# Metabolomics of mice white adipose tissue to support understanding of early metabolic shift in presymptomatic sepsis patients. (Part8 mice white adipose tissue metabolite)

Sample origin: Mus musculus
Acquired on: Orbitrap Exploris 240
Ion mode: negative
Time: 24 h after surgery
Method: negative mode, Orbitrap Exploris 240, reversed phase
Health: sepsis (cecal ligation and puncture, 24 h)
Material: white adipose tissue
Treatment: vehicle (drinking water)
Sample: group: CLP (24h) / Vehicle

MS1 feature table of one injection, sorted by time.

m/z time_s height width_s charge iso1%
115.076 408 8.6e4 4 - -
425.277 408 8.3e4 3 - -
159.916 408 5.7e4 27 - -
486.294 409 3.8e5 3 1 26
444.246 409 2.7e5 3 - -
428.165 409 2.4e5 3 - -
390.171 409 2.1e5 3 - -
364.201 409 1.9e5 3 - -
519.208 409 1.2e5 3 - -
476.252 409 1.1e5 3 - -
632.343 409 1.0e5 2 - -
535.202 409 8.0e4 3 - -
374.211 409 7.6e4 3 - -
506.212 409 6.3e4 2 - -
499.289 409 2.8e5 3 - -
392.219 409 2.1e5 3 - -
689.863 409 1.9e5 3 2 95
362.175 409 1.5e5 3 - -
391.220 409 1.2e5 3 - -
429.236 409 1.0e5 3 - -
748.387 409 7.6e4 3 - -
577.248 409 7.0e4 3 - -
504.189 410 3.4e5 3 1 27
606.388 410 2.5e5 3 1 37
493.230 410 1.4e5 3 1 52
458.263 410 1.1e5 3 - -
387.204 410 1.1e5 3 - -
501.197 410 9.9e4 2 - -
529.249 410 8.3e4 5 - -
433.210 410 6.3e4 4 - -
428.202 410 4.1e5 3 1 21
589.214 410 2.6e5 3 1 24
350.185 410 1.5e5 3 - -
415.256 410 1.3e5 5 1 36
599.243 410 1.3e5 3 - -
444.197 410 1.3e5 3 - -
553.238 410 1.2e5 3 1 47
667.230 410 1.1e5 3 - -
608.367 410 1.0e5 3 - -
616.233 410 1.0e5 3 - -
